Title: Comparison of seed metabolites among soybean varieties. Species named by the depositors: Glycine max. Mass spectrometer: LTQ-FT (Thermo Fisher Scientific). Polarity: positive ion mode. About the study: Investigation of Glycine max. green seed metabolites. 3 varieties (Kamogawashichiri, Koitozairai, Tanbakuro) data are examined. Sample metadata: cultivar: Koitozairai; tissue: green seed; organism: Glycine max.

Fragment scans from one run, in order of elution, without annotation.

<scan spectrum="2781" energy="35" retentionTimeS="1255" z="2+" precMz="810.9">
<mz_array>736.6 679.9 680.5 737.7 1164.6 788.1 722.6 666.2 1165.6 1221.7 1065.5 789.0 1066.5 681.4</mz_array>
<intensity_array>100 32 30 19 18 18 17 13 11 8 6 6 5 4</intensity_array>
</scan>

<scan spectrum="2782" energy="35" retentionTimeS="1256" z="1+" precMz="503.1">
<mz_array>255.2 256.2</mz_array>
<intensity_array>100 13</intensity_array>
</scan>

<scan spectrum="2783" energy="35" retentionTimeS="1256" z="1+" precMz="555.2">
<mz_array>536.7 177.1 519.0 535.8 537.7 343.1 501.0 178.1</mz_array>
<intensity_array>100 44 17 12 8 7 5 4</intensity_array>
</scan>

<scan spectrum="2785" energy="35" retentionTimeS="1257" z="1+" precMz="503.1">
<mz_array>255.2 256.1</mz_array>
<intensity_array>100 12</intensity_array>
</scan>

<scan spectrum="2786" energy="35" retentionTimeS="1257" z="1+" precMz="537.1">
<mz_array>177.1 518.9 343.1 369.1 287.1 501.1 325.1</mz_array>
<intensity_array>100 26 11 9 8 8 4</intensity_array>
</scan>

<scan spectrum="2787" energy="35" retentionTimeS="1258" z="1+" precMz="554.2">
<mz_array>177.2 536.9 536.3 519.3 501.2 343.2 518.6 535.3 368.7 367.2 385.1 517.7 325.2</mz_array>
<intensity_array>100 93 57 31 16 14 14 10 10 9 6 6 5</intensity_array>
</scan>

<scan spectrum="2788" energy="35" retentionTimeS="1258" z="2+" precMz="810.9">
<mz_array>736.6 680.1 737.6 722.6 1164.6 666.1 793.2 788.2 1065.6 681.1 1165.7 1221.6 1222.6 794.2</mz_array>
<intensity_array>100 65 22 20 19 17 14 13 12 11 11 10 7 6</intensity_array>
</scan>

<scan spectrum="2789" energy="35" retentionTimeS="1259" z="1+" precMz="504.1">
<mz_array>255.2 256.2</mz_array>
<intensity_array>100 14</intensity_array>
</scan>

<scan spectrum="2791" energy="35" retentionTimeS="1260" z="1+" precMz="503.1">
<mz_array>255.1 256.2</mz_array>
<intensity_array>100 12</intensity_array>
</scan>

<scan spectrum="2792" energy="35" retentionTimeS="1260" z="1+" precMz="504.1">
<mz_array>255.1 256.2</mz_array>
<intensity_array>100 15</intensity_array>
</scan>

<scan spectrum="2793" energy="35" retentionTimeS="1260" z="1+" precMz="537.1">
<mz_array>177.1 519.0 343.2 287.2 501.2 369.1 325.3 288.2</mz_array>
<intensity_array>100 29 13 13 9 9 5 4</intensity_array>
</scan>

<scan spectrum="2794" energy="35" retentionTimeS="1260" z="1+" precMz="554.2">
<mz_array>536.8 177.1 519.0 536.2 343.0 535.5 367.2 501.1 368.8 374.9 325.1</mz_array>
<intensity_array>100 83 38 26 18 15 13 9 8 6 4</intensity_array>
</scan>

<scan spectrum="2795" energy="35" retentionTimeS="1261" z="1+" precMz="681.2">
<mz_array>535.0 287.1 271.2 519.1 433.1 520.2 272.3</mz_array>
<intensity_array>100 53 40 26 6 6 5</intensity_array>
</scan>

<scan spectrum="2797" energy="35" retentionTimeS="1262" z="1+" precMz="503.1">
<mz_array>255.1 256.2</mz_array>
<intensity_array>100 13</intensity_array>
</scan>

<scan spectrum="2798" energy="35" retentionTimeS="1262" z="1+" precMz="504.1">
<mz_array>255.1 256.1</mz_array>
<intensity_array>100 14</intensity_array>
</scan>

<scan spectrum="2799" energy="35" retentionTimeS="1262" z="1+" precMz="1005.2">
<mz_array>503.2</mz_array>
<intensity_array>100</intensity_array>
</scan>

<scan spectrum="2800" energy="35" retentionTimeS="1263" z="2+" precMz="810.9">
<mz_array>736.6 680.1 737.6 1164.6 722.8 666.1 788.7 681.2 1165.6 1221.6 788.0 1065.6 793.3 1222.7</mz_array>
<intensity_array>100 55 23 18 17 17 13 12 11 9 9 8 8 6</intensity_array>
</scan>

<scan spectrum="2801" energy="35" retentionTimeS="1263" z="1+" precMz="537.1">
<mz_array>177.2 287.2 519.1 342.9 501.3 288.2 518.5 286.5 369.1</mz_array>
<intensity_array>100 39 26 14 11 9 8 7 5</intensity_array>
</scan>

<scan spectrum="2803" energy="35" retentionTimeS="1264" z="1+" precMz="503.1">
<mz_array>255.1 256.1</mz_array>
<intensity_array>100 11</intensity_array>
</scan>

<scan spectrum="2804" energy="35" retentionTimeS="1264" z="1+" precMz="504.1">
<mz_array>255.1 256.2</mz_array>
<intensity_array>100 15</intensity_array>
</scan>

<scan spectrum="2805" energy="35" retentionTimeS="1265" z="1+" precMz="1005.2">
<mz_array>503.1</mz_array>
<intensity_array>100</intensity_array>
</scan>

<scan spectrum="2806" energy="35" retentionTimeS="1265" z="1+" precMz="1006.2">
<mz_array>503.0 504.2</mz_array>
<intensity_array>100 11</intensity_array>
</scan>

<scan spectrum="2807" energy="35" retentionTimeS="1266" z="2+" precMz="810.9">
<mz_array>736.6 680.1 737.6 666.1 1164.6 788.1 722.7 1165.6 681.1 1222.7 1221.6 1065.5 793.3 1066.6</mz_array>
<intensity_array>100 62 22 19 18 17 17 11 11 7 7 7 6 5</intensity_array>
</scan>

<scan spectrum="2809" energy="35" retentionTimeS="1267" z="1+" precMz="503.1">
<mz_array>255.2 256.1</mz_array>
<intensity_array>100 13</intensity_array>
</scan>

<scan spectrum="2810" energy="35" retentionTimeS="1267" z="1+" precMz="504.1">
<mz_array>255.2 256.2</mz_array>
<intensity_array>100 15</intensity_array>
</scan>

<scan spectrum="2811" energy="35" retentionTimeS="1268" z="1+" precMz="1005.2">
<mz_array>503.1</mz_array>
<intensity_array>100</intensity_array>
</scan>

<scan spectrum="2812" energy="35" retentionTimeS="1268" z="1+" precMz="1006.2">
<mz_array>503.1 504.1</mz_array>
<intensity_array>100 7</intensity_array>
</scan>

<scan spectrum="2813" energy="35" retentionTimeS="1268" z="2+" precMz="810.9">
<mz_array>736.6 679.9 680.6 737.6 722.6 1164.6 666.1 1165.6 788.6 787.9 1065.5 1221.6 994.6 793.2</mz_array>
<intensity_array>100 41 36 22 20 19 17 14 12 11 9 8 7 7</intensity_array>
</scan>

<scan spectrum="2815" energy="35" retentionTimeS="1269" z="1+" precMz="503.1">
<mz_array>255.1 256.1</mz_array>
<intensity_array>100 13</intensity_array>
</scan>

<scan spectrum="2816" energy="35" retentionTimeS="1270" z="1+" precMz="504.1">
<mz_array>255.1 256.1</mz_array>
<intensity_array>100 15</intensity_array>
</scan>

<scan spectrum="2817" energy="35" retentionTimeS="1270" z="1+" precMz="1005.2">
<mz_array>503.1</mz_array>
<intensity_array>100</intensity_array>
</scan>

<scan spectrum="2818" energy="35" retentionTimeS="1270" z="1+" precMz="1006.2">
<mz_array>503.2 504.2</mz_array>
<intensity_array>100 4</intensity_array>
</scan>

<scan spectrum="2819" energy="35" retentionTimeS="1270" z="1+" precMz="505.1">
<mz_array>255.2 256.1</mz_array>
<intensity_array>100 18</intensity_array>
</scan>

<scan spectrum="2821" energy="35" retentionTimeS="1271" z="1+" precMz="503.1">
<mz_array>255.1 256.2</mz_array>
<intensity_array>100 12</intensity_array>
</scan>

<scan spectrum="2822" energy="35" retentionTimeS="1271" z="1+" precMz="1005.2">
<mz_array>503.1</mz_array>
<intensity_array>100</intensity_array>
</scan>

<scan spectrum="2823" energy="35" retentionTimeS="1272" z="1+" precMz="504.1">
<mz_array>255.1 256.2</mz_array>
<intensity_array>100 17</intensity_array>
</scan>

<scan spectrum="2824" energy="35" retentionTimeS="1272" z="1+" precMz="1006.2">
<mz_array>503.1 504.1</mz_array>
<intensity_array>100 5</intensity_array>
</scan>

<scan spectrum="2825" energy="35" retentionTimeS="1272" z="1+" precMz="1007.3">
<mz_array>503.1 504.1</mz_array>
<intensity_array>100 22</intensity_array>
</scan>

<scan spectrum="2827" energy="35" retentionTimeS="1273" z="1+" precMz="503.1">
<mz_array>255.1 256.2</mz_array>
<intensity_array>100 14</intensity_array>
</scan>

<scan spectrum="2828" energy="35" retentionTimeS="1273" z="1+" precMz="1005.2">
<mz_array>503.2</mz_array>
<intensity_array>100</intensity_array>
</scan>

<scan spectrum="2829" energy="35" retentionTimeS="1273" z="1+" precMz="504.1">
<mz_array>255.1 256.1</mz_array>
<intensity_array>100 15</intensity_array>
</scan>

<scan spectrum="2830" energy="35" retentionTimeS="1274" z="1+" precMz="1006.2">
<mz_array>503.1 504.1</mz_array>
<intensity_array>100 6</intensity_array>
</scan>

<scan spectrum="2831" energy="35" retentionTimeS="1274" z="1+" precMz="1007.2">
<mz_array>503.1 504.1</mz_array>
<intensity_array>100 27</intensity_array>
</scan>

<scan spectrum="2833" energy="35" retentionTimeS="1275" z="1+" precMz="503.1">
<mz_array>255.2 256.1</mz_array>
<intensity_array>100 13</intensity_array>
</scan>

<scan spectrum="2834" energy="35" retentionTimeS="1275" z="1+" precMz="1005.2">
<mz_array>503.2</mz_array>
<intensity_array>100</intensity_array>
</scan>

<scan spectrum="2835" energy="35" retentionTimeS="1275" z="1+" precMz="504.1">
<mz_array>255.1 256.1</mz_array>
<intensity_array>100 13</intensity_array>
</scan>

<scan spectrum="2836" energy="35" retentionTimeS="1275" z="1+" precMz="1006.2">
<mz_array>503.1</mz_array>
<intensity_array>100</intensity_array>
</scan>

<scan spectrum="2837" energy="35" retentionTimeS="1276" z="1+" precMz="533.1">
<mz_array>285.2 286.2</mz_array>
<intensity_array>100 13</intensity_array>
</scan>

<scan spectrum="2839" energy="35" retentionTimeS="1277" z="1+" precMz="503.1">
<mz_array>255.2 256.1</mz_array>
<intensity_array>100 12</intensity_array>
</scan>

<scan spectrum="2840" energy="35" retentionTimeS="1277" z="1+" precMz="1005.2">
<mz_array>503.1</mz_array>
<intensity_array>100</intensity_array>
</scan>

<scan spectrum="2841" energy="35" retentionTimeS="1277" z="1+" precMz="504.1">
<mz_array>255.2 256.1</mz_array>
<intensity_array>100 15</intensity_array>
</scan>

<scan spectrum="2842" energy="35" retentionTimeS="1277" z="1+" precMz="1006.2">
<mz_array>503.1</mz_array>
<intensity_array>100</intensity_array>
</scan>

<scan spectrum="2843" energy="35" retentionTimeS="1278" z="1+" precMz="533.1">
<mz_array>285.1 286.2</mz_array>
<intensity_array>100 14</intensity_array>
</scan>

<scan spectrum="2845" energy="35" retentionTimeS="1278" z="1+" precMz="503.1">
<mz_array>255.1 256.2</mz_array>
<intensity_array>100 14</intensity_array>
</scan>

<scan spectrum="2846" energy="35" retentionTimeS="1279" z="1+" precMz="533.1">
<mz_array>285.1 286.1</mz_array>
<intensity_array>100 14</intensity_array>
</scan>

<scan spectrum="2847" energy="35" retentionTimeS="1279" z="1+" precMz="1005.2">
<mz_array>503.2</mz_array>
<intensity_array>100</intensity_array>
</scan>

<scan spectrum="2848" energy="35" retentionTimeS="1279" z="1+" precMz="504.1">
<mz_array>255.1 256.1</mz_array>
<intensity_array>100 16</intensity_array>
</scan>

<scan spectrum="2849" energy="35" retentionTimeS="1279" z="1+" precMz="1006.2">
<mz_array>503.1 504.1</mz_array>
<intensity_array>100 6</intensity_array>
</scan>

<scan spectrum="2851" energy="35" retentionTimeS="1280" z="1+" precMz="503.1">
<mz_array>255.1 256.2</mz_array>
<intensity_array>100 13</intensity_array>
</scan>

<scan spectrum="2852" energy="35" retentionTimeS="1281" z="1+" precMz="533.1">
<mz_array>285.1 286.1</mz_array>
<intensity_array>100 15</intensity_array>
</scan>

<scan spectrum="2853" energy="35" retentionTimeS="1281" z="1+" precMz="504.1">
<mz_array>255.1 256.1</mz_array>
<intensity_array>100 14</intensity_array>
</scan>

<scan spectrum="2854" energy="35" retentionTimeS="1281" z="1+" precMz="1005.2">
<mz_array>503.1</mz_array>
<intensity_array>100</intensity_array>
</scan>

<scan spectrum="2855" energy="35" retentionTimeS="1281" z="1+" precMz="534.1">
<mz_array>285.2 286.2</mz_array>
<intensity_array>100 16</intensity_array>
</scan>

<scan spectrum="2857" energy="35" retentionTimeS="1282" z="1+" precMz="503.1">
<mz_array>255.1 256.1</mz_array>
<intensity_array>100 13</intensity_array>
</scan>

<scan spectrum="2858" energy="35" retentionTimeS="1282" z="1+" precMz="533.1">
<mz_array>285.2 286.1</mz_array>
<intensity_array>100 14</intensity_array>
</scan>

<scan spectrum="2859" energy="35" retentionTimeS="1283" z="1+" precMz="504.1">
<mz_array>255.1 256.1</mz_array>
<intensity_array>100 14</intensity_array>
</scan>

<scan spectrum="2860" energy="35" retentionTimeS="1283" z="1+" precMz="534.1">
<mz_array>285.1 286.1</mz_array>
<intensity_array>100 16</intensity_array>
</scan>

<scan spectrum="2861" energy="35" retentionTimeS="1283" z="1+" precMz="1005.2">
<mz_array>503.2</mz_array>
<intensity_array>100</intensity_array>
</scan>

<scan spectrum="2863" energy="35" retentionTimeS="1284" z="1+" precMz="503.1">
<mz_array>255.1 256.1</mz_array>
<intensity_array>100 13</intensity_array>
</scan>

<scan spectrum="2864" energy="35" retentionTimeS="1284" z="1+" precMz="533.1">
<mz_array>285.1 286.1</mz_array>
<intensity_array>100 13</intensity_array>
</scan>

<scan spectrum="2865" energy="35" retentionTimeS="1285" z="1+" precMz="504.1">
<mz_array>255.1 256.1</mz_array>
<intensity_array>100 14</intensity_array>
</scan>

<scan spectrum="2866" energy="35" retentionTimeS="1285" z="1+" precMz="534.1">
<mz_array>285.2 286.2</mz_array>
<intensity_array>100 16</intensity_array>
</scan>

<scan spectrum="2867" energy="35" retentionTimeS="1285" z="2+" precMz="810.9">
<mz_array>736.6 679.8 680.6 737.6 1164.6 666.2 1065.5 788.6 1165.5 722.3 1221.7 723.0 792.9 787.9</mz_array>
<intensity_array>100 36 25 23 19 16 13 12 11 8 7 6 6 6</intensity_array>
</scan>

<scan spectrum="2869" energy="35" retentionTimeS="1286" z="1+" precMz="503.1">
<mz_array>255.2 256.1</mz_array>
<intensity_array>100 13</intensity_array>
</scan>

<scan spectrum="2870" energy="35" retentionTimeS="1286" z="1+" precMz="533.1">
<mz_array>285.2 286.2</mz_array>
<intensity_array>100 13</intensity_array>
</scan>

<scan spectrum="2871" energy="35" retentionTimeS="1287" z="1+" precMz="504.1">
<mz_array>255.1 256.2</mz_array>
<intensity_array>100 14</intensity_array>
</scan>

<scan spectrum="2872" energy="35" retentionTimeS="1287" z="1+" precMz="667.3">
<mz_array>635.3 510.2 636.4 452.3 511.2 478.2 496.1 617.3 337.2 453.3 631.3 479.2 599.3 607.3</mz_array>
<intensity_array>100 74 34 22 16 15 11 11 10 6 6 6 5 4</intensity_array>
</scan>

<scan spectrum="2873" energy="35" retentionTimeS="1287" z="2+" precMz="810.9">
<mz_array>736.6 680.1 737.5 681.2 1164.7 1165.6 722.7 1065.4 787.9 788.5 665.9 1222.7 1221.6 666.5</mz_array>
<intensity_array>100 61 27 18 17 15 12 11 11 10 9 9 9 8</intensity_array>
</scan>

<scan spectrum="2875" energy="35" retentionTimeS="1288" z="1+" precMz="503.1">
<mz_array>255.1 256.1</mz_array>
<intensity_array>100 14</intensity_array>
</scan>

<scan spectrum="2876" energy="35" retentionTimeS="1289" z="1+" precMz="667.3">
<mz_array>635.2 510.2 636.4 452.3 511.2 478.2 617.3 337.2 496.1 631.2 453.3 599.4 479.2 618.4</mz_array>
<intensity_array>100 83 33 23 21 16 11 10 8 8 5 5 5 4</intensity_array>
</scan>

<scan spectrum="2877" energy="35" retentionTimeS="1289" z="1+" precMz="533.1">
<mz_array>285.1 286.1 387.3</mz_array>
<intensity_array>100 14 6</intensity_array>
</scan>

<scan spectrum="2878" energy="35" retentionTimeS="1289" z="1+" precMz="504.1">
<mz_array>255.1 256.2 323.2</mz_array>
<intensity_array>100 14 5</intensity_array>
</scan>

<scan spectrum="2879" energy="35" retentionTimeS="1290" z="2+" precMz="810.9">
<mz_array>736.7 680.1 1164.6 737.7 722.8 681.1 666.1 788.2 1165.6 1065.6 1221.6 723.7 1222.6 727.9</mz_array>
<intensity_array>100 61 22 21 16 15 14 14 13 8 7 7 6 6</intensity_array>
</scan>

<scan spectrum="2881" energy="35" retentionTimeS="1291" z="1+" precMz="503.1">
<mz_array>255.1 256.2 323.2</mz_array>
<intensity_array>100 13 10</intensity_array>
</scan>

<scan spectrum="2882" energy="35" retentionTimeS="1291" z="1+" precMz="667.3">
<mz_array>635.3 510.2 636.3 452.3 511.3 478.1 496.0 617.3 337.2 599.3 631.3 479.2 607.3 575.2</mz_array>
<intensity_array>100 70 27 21 18 17 10 8 8 5 5 4 4 4</intensity_array>
</scan>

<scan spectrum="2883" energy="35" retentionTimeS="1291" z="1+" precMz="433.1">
<mz_array>271.2 272.2</mz_array>
<intensity_array>100 13</intensity_array>
</scan>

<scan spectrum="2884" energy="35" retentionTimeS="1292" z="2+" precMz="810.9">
<mz_array>736.7 680.1 788.2 722.6 666.0 1164.6 737.6 681.0 1165.6 793.4 1065.5 1221.6 667.1 994.6</mz_array>
<intensity_array>100 57 23 22 19 16 16 15 11 8 8 7 6 6</intensity_array>
</scan>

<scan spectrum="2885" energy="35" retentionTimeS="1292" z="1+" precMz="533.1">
<mz_array>285.1 387.2 286.2</mz_array>
<intensity_array>100 14 14</intensity_array>
</scan>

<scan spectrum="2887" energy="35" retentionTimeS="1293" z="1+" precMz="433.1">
<mz_array>271.1 272.2</mz_array>
<intensity_array>100 13</intensity_array>
</scan>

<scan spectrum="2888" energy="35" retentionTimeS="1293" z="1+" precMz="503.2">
<mz_array>255.2 323.1 325.3 256.1 311.2 175.1 341.1</mz_array>
<intensity_array>100 43 16 13 11 8 5</intensity_array>
</scan>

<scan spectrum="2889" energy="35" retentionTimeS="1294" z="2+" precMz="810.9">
<mz_array>736.7 680.6 679.8 737.6 1164.6 788.2 722.7 666.1 1165.7 1221.6 793.2 1065.5 994.5 1222.6</mz_array>
<intensity_array>100 36 34 20 19 17 16 16 15 9 8 6 6 6</intensity_array>
</scan>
